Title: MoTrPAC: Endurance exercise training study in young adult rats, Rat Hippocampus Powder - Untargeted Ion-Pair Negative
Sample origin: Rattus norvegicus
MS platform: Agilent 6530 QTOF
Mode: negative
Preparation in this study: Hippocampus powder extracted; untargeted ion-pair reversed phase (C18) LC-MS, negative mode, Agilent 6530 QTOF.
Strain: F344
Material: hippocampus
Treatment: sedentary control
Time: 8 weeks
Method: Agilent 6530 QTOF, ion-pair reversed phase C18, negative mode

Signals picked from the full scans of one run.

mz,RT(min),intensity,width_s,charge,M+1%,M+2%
557.428,14.64,2.9e3,10,-,-,-
900.258,14.64,2.2e3,10,-,-,-
573.318,14.64,1.8e3,11,-,-,-
1134.031,14.64,1.6e3,15,-,-,-
1164.044,14.64,1.4e3,8,-,-,-
558.291,14.64,1.3e3,8,-,-,-
1155.190,14.64,1.2e3,12,-,-,-
930.009,14.64,1.1e3,20,-,-,-
1056.040,14.64,1.1e3,10,-,-,-
1002.024,14.64,1.1e3,10,-,-,-
571.332,14.64,1.0e3,13,-,-,-
63.993,14.64,1.0e3,18,-,-,-
1161.036,14.64,1.0e3,11,-,-,-
607.381,14.64,9.9e2,10,-,-,-
1158.024,14.66,1.4e3,11,-,-,-
1056.009,14.66,1.3e3,11,-,-,-
1178.029,14.66,1.3e3,11,-,-,-
1195.022,14.66,1.0e3,10,-,-,-
645.325,14.68,4.1e3,8,-,-,-
623.345,14.68,3.8e3,9,1,46,-
906.012,14.68,3.7e3,13,-,-,-
646.326,14.68,3.0e3,10,1,36,-
1123.402,14.68,2.7e3,7,1,49,-
475.175,14.68,2.1e3,9,-,-,-
932.467,14.68,2.0e3,8,-,-,-
353.200,14.68,2.0e3,6,-,-,-
478.150,14.68,1.9e3,12,-,-,-
985.235,14.68,1.8e3,11,-,-,-
554.455,14.68,1.7e3,8,-,-,-
506.204,14.68,1.5e3,5,-,-,-
824.550,14.68,1.5e3,8,-,-,-
495.335,14.68,1.4e3,10,-,-,-
1166.033,14.68,1.3e3,13,-,-,-
1082.024,14.68,1.3e3,11,-,-,-
563.127,14.68,1.2e3,10,-,-,-
1197.038,14.68,1.1e3,9,-,-,-
734.412,14.69,3.5e3,6,1,48,-
902.426,14.69,2.7e3,5,1,65,-
880.444,14.69,2.4e3,7,-,-,-
567.104,14.69,2.2e3,11,-,-,-
632.281,14.69,1.9e3,13,-,-,-
652.081,14.69,1.7e3,11,-,-,-
475.335,14.69,1.5e3,14,-,-,-
1170.031,14.69,1.4e3,7,-,-,-
472.003,14.69,1.4e3,15,-,-,-
1104.021,14.69,1.2e3,11,-,-,-
1078.024,14.69,1.1e3,10,-,-,-
1071.213,14.69,1.0e3,8,-,-,-
397.227,14.71,2.2e3,4,-,-,-
552.331,14.71,1.6e3,9,-,-,-
558.297,14.71,1.3e3,5,-,-,-
597.305,14.71,1.3e3,5,-,-,-
867.447,14.71,1.1e3,6,-,-,-
1129.154,14.73,3.3e3,10,1,57,-
931.464,14.73,3.3e3,9,-,-,-
731.622,14.73,2.5e3,14,1,35,-
728.267,14.73,2.2e3,11,-,-,-
725.291,14.73,1.8e3,6,-,-,-
529.293,14.73,1.8e3,8,-,-,-
787.611,14.73,1.7e3,14,1,54,-
493.338,14.73,1.5e3,15,-,-,-
727.643,14.73,1.5e3,12,-,-,-
441.254,14.73,1.3e3,6,-,-,-
1062.021,14.73,1.3e3,5,-,-,-
1120.030,14.73,1.1e3,16,-,-,-
617.254,14.73,1.1e3,5,-,-,-
663.305,14.73,1.1e3,5,-,-,-
786.270,14.74,3.5e3,10,1,40,-
494.332,14.74,3.5e3,15,-,-,-
783.294,14.74,3.3e3,10,1,38,-
570.329,14.74,2.8e3,13,-,-,-
871.246,14.74,2.1e3,5,-,-,-
822.611,14.74,2.1e3,16,1,52,-
231.942,14.74,1.5e3,7,-,-,-
868.273,14.74,1.5e3,6,1,57,-
914.070,14.74,1.5e3,5,-,-,-
528.474,14.74,1.0e3,5,-,-,-
507.273,14.76,4.2e3,5,-,-,-
533.288,14.76,3.8e3,4,-,-,-
1044.175,14.76,3.6e3,10,1,45,-
1188.563,14.76,3.3e3,5,1,54,-
730.619,14.76,3.2e3,16,-,-,-
667.625,14.76,2.0e3,9,1,62,-
672.253,14.76,1.6e3,8,-,-,-
1100.107,14.76,1.5e3,9,-,-,-
725.228,14.76,1.5e3,7,-,-,-
495.298,14.76,1.4e3,27,-,-,-
882.616,14.76,1.0e3,14,-,-,-
760.205,14.78,4.0e3,9,-,-,-
845.182,14.78,2.9e3,7,-,-,-
591.389,14.78,1.5e3,5,-,-,-
491.320,14.78,1.5e3,20,-,-,-
485.279,14.78,1.3e3,15,-,-,-
868.563,14.78,9.9e2,8,-,-,-
496.276,14.83,4.6e3,11,-,-,-
396.117,14.83,2.9e3,6,-,-,-
130.935,14.83,2.6e3,11,-,-,-
297.131,14.83,2.5e3,4,-,-,-
616.207,14.83,2.2e3,4,-,-,-
533.248,14.83,2.1e3,6,-,-,-
492.130,14.83,1.8e3,8,-,-,-
843.251,14.83,1.4e3,9,-,-,-
893.455,14.83,1.4e3,5,-,-,-
390.283,14.83,1.2e3,11,-,-,-
770.232,14.83,1.1e3,11,-,-,-
542.265,14.83,1.1e3,11,-,-,-
386.998,14.83,1.1e3,11,-,-,-
750.016,14.84,3.9e3,9,-,-,-
557.343,14.84,3.7e3,5,-,-,-
607.282,14.84,3.6e3,6,-,-,-
826.409,14.84,3.5e3,6,-,-,-
494.261,14.84,3.4e3,11,-,-,-
554.261,14.84,2.4e3,11,-,-,-
493.303,14.84,2.0e3,11,-,-,-
810.539,14.84,2.0e3,11,-,-,-
143.981,14.84,1.8e3,11,-,-,-
664.239,14.84,1.7e3,6,-,-,-
685.302,14.84,1.7e3,10,-,-,-
1174.877,14.84,1.4e3,10,-,-,-
981.949,14.84,1.2e3,10,-,-,-
665.045,14.86,4.5e3,11,-,-,-
582.239,14.86,4.4e3,11,-,-,-
658.369,14.86,4.1e3,6,1,49,-
411.135,14.86,3.6e3,9,-,-,-
507.235,14.86,3.5e3,6,1,31,-
489.154,14.86,2.2e3,8,-,-,-
673.308,14.86,2.0e3,8,-,-,-
1038.392,14.86,1.9e3,6,1,40,-
491.286,14.86,1.8e3,11,-,-,-
489.328,14.86,1.8e3,6,-,-,-
848.390,14.86,1.7e3,10,-,-,-
586.281,14.86,1.5e3,11,-,-,-
412.132,14.86,1.5e3,10,-,-,-
581.078,14.86,1.3e3,11,-,-,-
727.537,14.86,1.3e3,11,-,-,-
787.554,14.86,1.3e3,11,-,-,-
652.332,14.86,1.3e3,8,-,-,-
854.434,14.86,1.2e3,10,-,-,-
823.553,14.86,1.2e3,11,1,78,-
933.362,14.86,1.2e3,10,-,-,-
983.921,14.88,4.6e3,11,1,29,-
552.289,14.88,3.7e3,9,-,-,-
919.958,14.88,2.8e3,10,1,23,-
953.423,14.88,2.5e3,5,1,57,36
470.227,14.88,2.4e3,11,-,-,-
731.570,14.88,1.8e3,11,1,54,-
112.977,14.88,1.6e3,11,-,-,-
496.107,14.88,1.6e3,9,-,-,-
668.577,14.88,1.4e3,11,-,-,-
772.243,14.88,1.3e3,5,-,-,-
468.994,14.88,1.3e3,11,-,-,-
1166.608,14.88,1.0e3,8,-,-,-
554.307,14.89,1.9e3,8,-,-,-
578.289,14.91,4.7e3,6,1,52,-
834.987,14.91,3.1e3,9,-,-,-
1004.932,14.91,2.4e3,9,1,50,-
651.328,14.91,2.2e3,9,-,-,-
581.279,14.91,2.0e3,8,-,-,-
822.551,14.91,1.8e3,11,-,-,-
758.277,14.91,1.6e3,9,-,-,-
911.696,14.91,1.4e3,11,-,-,-
751.018,14.91,1.3e3,10,-,-,-
471.969,14.91,1.2e3,11,-,-,-
666.047,14.91,1.1e3,9,-,-,-
402.268,14.91,1.1e3,7,-,-,-
852.520,14.91,1.0e3,8,-,-,-
1013.189,14.91,1.0e3,9,-,-,-
872.388,14.93,3.3e3,10,1,59,30
949.095,14.93,2.8e3,11,1,39,-
957.359,14.93,2.3e3,10,1,57,-
688.234,14.93,2.3e3,11,-,-,-
691.208,14.93,2.3e3,10,-,-,-
994.278,14.93,2.2e3,6,1,46,-
570.245,14.93,2.2e3,8,-,-,-
435.178,14.93,1.8e3,4,-,-,-
708.297,14.93,1.8e3,11,-,-,-
1042.330,14.93,1.6e3,6,-,-,-
1127.297,14.93,1.5e3,10,-,-,-
411.211,14.93,1.4e3,10,-,-,-
399.292,14.93,1.2e3,8,-,-,-
1076.252,14.93,1.1e3,6,-,-,-
1002.246,14.93,1.0e3,7,-,-,-
1049.483,14.94,3.1e3,6,1,53,-
552.233,14.94,3.0e3,5,1,45,-
892.450,14.94,2.8e3,11,-,-,-
446.255,14.94,2.7e3,4,-,-,-
1034.065,14.94,2.5e3,11,1,46,-
1091.528,14.94,2.4e3,10,1,52,-
884.187,14.94,2.2e3,8,1,47,-
1071.464,14.94,1.9e3,7,1,79,-
558.253,14.94,1.7e3,11,-,-,-
773.205,14.94,1.5e3,10,-,-,-
1156.436,14.94,1.4e3,7,-,-,-
1047.468,14.94,1.3e3,10,-,-,-
231.926,14.94,1.3e3,8,-,-,-
977.422,14.94,1.3e3,11,-,-,-
1176.499,14.94,1.1e3,10,-,-,-
597.260,14.96,4.6e3,5,-,-,-
714.244,14.96,3.8e3,12,1,45,-
1025.487,14.96,2.2e3,10,1,55,-
799.217,14.96,2.0e3,10,1,47,-
1119.039,14.96,1.9e3,12,-,-,-
1132.438,14.96,1.1e3,8,-,-,-
1067.530,14.98,4.7e3,10,1,50,25
684.299,14.98,4.6e3,14,-,-,-
687.274,14.98,4.5e3,4,-,-,-
945.161,14.98,3.6e3,3,-,-,-
755.155,14.98,3.3e3,4,1,26,-
711.271,14.98,2.2e3,7,-,-,-
647.273,14.98,2.2e3,7,-,-,-
1152.502,14.98,2.2e3,10,1,48,-
667.210,14.98,2.0e3,3,-,-,-
497.278,14.98,1.9e3,11,-,-,-
925.098,14.98,1.5e3,4,-,-,-
583.243,14.98,1.4e3,11,-,-,-
969.157,14.98,1.3e3,14,-,-,-
1010.068,14.98,1.2e3,10,-,-,-
701.301,14.98,1.1e3,4,-,-,-
570.287,15.01,2.7e3,15,-,-,-
840.189,15.01,2.0e3,6,-,-,-
496.313,15.03,4.1e3,6,-,-,-
607.265,15.03,3.0e3,6,1,48,-
604.355,15.03,2.8e3,7,-,-,-
667.625,15.03,1.9e3,6,-,-,-
495.140,15.03,1.4e3,6,-,-,-
1052.620,15.03,1.3e3,4,-,-,-
714.222,15.03,1.3e3,6,-,-,-
823.616,15.03,1.2e3,6,-,-,-
657.274,15.03,1.1e3,5,-,-,-
349.205,15.03,1.0e3,5,-,-,-
728.642,15.03,1.0e3,6,-,-,-
498.316,15.03,9.9e2,5,-,-,-
581.321,15.04,4.7e3,6,1,42,-
983.996,15.04,4.7e3,6,-,-,-
578.346,15.04,3.6e3,6,1,36,-
591.292,15.04,3.1e3,6,-,-,-
730.621,15.04,3.0e3,6,-,-,-
362.238,15.04,2.5e3,6,-,-,-
470.262,15.04,2.4e3,6,-,-,-
494.331,15.04,2.4e3,5,-,-,-
849.201,15.04,2.3e3,6,1,50,-
882.534,15.04,1.8e3,4,1,65,-
472.004,15.04,1.4e3,6,-,-,-
592.303,15.04,1.4e3,6,-,-,-
666.297,15.04,1.3e3,5,-,-,-
750.070,15.04,1.3e3,5,-,-,-
378.242,15.04,1.2e3,5,-,-,-
1189.109,15.04,1.2e3,4,-,-,-
676.273,15.04,1.1e3,5,-,-,-
1040.036,15.04,1.1e3,4,-,-,-
799.198,15.04,1.1e3,5,-,-,-
799.433,15.04,1.0e3,6,-,-,-
1104.134,15.04,9.9e2,6,-,-,-
764.224,15.06,3.0e3,6,-,-,-
568.252,15.06,2.9e3,4,1,28,-
741.809,15.06,2.9e3,6,-,-,-
911.763,15.06,2.7e3,6,-,-,-
934.178,15.06,2.3e3,6,-,-,-
421.203,15.06,1.7e3,6,-,-,-
1019.157,15.06,1.6e3,6,-,-,-
491.324,15.06,1.5e3,6,-,-,-
469.030,15.06,1.5e3,6,-,-,-
387.025,15.06,1.3e3,5,-,-,-
1038.018,15.06,1.1e3,6,-,-,-
486.878,15.06,1.1e3,6,-,-,-
682.283,15.08,3.3e3,5,-,-,-
337.206,15.08,2.8e3,5,-,-,-
996.742,15.08,2.5e3,6,-,-,-
764.088,15.08,2.5e3,6,-,-,-
594.133,15.08,2.4e3,6,-,-,-
1081.718,15.08,2.3e3,6,-,-,-
679.305,15.08,2.2e3,5,-,-,-
679.110,15.08,2.1e3,6,-,-,-
653.229,15.08,1.8e3,4,-,-,-
852.236,15.08,1.6e3,4,-,-,-
767.259,15.08,1.6e3,5,1,44,-
934.044,15.08,1.5e3,5,-,-,-
937.215,15.08,1.5e3,4,-,-,-
1166.694,15.08,1.5e3,6,-,-,-
497.314,15.08,1.2e3,6,-,-,-
787.612,15.08,1.1e3,6,1,78,-
797.424,15.08,1.1e3,6,-,-,-
59.015,15.09,3.6e3,6,-,-,-
656.831,15.09,3.1e3,6,-,-,-
826.787,15.09,2.8e3,6,-,-,-
342.265,15.09,2.7e3,4,-,-,-
571.853,15.09,2.1e3,6,-,-,-
810.601,15.09,1.8e3,6,-,-,-
401.898,15.09,1.7e3,6,-,-,-
231.944,15.09,1.5e3,6,-,-,-
1019.017,15.09,1.3e3,5,-,-,-
316.921,15.09,1.3e3,6,-,-,-
565.276,15.09,1.2e3,5,-,-,-
471.266,15.09,1.2e3,5,-,-,-
604.359,15.14,1.6e3,9,-,-,-
711.329,15.14,1.5e3,4,-,-,-
603.405,15.19,3.3e3,3,-,-,-
496.313,15.19,2.6e3,10,-,-,-
629.320,15.19,2.4e3,3,-,-,-
1166.695,15.19,2.1e3,6,-,-,-
996.740,15.19,1.9e3,5,-,-,-
316.921,15.19,1.8e3,5,-,-,-
607.262,15.19,1.7e3,4,-,-,-
401.899,15.19,1.6e3,4,-,-,-
729.396,15.19,1.6e3,5,-,-,-
457.400,15.19,1.1e3,5,-,-,-
706.392,15.19,1.0e3,7,-,-,-
570.330,15.21,3.5e3,8,-,-,-
605.322,15.21,3.2e3,4,-,-,-
743.412,15.21,2.4e3,6,-,-,-
741.808,15.21,2.3e3,7,-,-,-
432.216,15.21,2.0e3,5,-,-,-
607.334,15.21,1.4e3,6,-,-,-
779.411,15.21,1.3e3,6,1,58,-
1056.166,15.21,1.2e3,5,-,-,-
112.986,15.21,1.1e3,36,-,-,-
924.372,15.23,3.7e3,7,1,55,-
526.297,15.23,2.9e3,7,-,-,-
716.257,15.23,2.8e3,5,-,-,-
886.211,15.23,2.7e3,4,-,-,-
801.235,15.23,2.1e3,7,1,38,-
549.320,15.23,1.7e3,5,-,-,-
971.189,15.23,1.6e3,6,-,-,-
1141.144,15.23,1.3e3,4,-,-,-
760.427,15.23,1.3e3,7,-,-,-
769.419,15.23,1.2e3,9,-,-,-
946.353,15.23,1.1e3,4,-,-,-
709.368,15.23,1.1e3,7,-,-,-
387.025,15.23,1.0e3,6,-,-,-
1008.225,15.24,3.8e3,5,1,36,-
673.369,15.24,3.4e3,8,1,46,-
1093.202,15.24,3.0e3,5,-,-,-
666.343,15.24,3.0e3,5,-,-,-
1178.180,15.24,2.9e3,5,1,32,-
670.393,15.24,2.9e3,7,-,-,-
481.331,15.24,2.8e3,4,1,31,-
527.335,15.24,2.8e3,7,-,-,-
458.349,15.24,2.7e3,7,1,38,-
1189.663,15.24,2.6e3,5,-,-,-
543.328,15.24,2.3e3,7,-,-,-
648.250,15.24,2.2e3,6,-,-,-
999.643,15.24,2.2e3,4,-,-,-
312.176,15.24,1.9e3,13,-,-,-
747.345,15.24,1.9e3,6,-,-,-
667.625,15.24,1.8e3,8,-,-,-
469.284,15.24,1.7e3,4,-,-,-
461.319,15.24,1.7e3,7,-,-,-
497.308,15.24,1.3e3,10,-,-,-
734.423,15.24,1.2e3,7,-,-,-
1153.631,15.24,1.2e3,11,-,-,-
402.299,15.24,1.0e3,15,-,-,-
460.286,15.24,1.0e3,6,-,-,-
1104.684,15.26,3.8e3,5,1,87,24
1026.318,15.26,2.1e3,7,1,55,-
568.327,15.26,2.1e3,11,-,-,-
652.384,15.26,2.0e3,6,-,-,-
528.474,15.26,2.0e3,14,-,-,-
506.326,15.26,1.5e3,7,-,-,-
646.370,15.26,1.3e3,6,-,-,-
772.364,15.26,1.3e3,8,-,-,-
903.180,15.26,1.3e3,5,-,-,-
835.293,15.26,1.0e3,5,-,-,-
684.408,15.28,2.8e3,9,1,44,23
613.290,15.28,2.5e3,6,-,-,-
1019.651,15.28,2.4e3,8,1,47,29
622.232,15.28,1.8e3,9,-,-,-
723.382,15.28,1.5e3,11,1,64,-
1041.629,15.28,1.5e3,7,-,-,-
610.314,15.28,1.2e3,13,-,-,-
707.211,15.28,1.2e3,7,-,-,-
132.924,15.28,1.1e3,11,-,-,-
1126.610,15.28,1.0e3,7,1,72,-
537.256,15.29,4.6e3,7,1,20,-
1075.694,15.29,3.6e3,7,1,64,26
1080.675,15.29,2.8e3,13,-,-,-
534.281,15.29,2.6e3,7,-,-,-
1032.587,15.29,2.5e3,6,1,52,-
888.306,15.29,1.1e3,13,-,-,-
205.083,15.29,1.1e3,11,-,-,-
143.992,15.31,3.8e3,12,-,-,-
950.387,15.31,2.7e3,7,1,42,-
540.335,15.31,2.5e3,7,1,32,-
630.374,15.31,2.4e3,9,-,-,-
481.319,15.31,2.2e3,5,-,-,-
1023.643,15.31,2.0e3,6,-,-,-
970.135,15.31,1.9e3,5,-,-,-
664.381,15.31,1.6e3,7,-,-,-
806.499,15.31,1.5e3,8,-,-,-
1160.673,15.31,1.3e3,12,-,-,-
727.644,15.31,1.2e3,18,-,-,-
820.518,15.31,1.2e3,8,-,-,-
1117.569,15.31,1.2e3,6,-,-,-
394.183,15.31,1.1e3,4,-,-,-
309.204,15.31,1.1e3,6,-,-,-
800.355,15.31,1.0e3,8,-,-,-
1134.656,15.33,3.4e3,6,1,61,35
227.202,15.33,3.2e3,6,-,-,-
806.305,15.33,2.2e3,9,-,-,-
1131.678,15.33,2.2e3,7,1,67,-
544.281,15.33,1.8e3,11,-,-,-
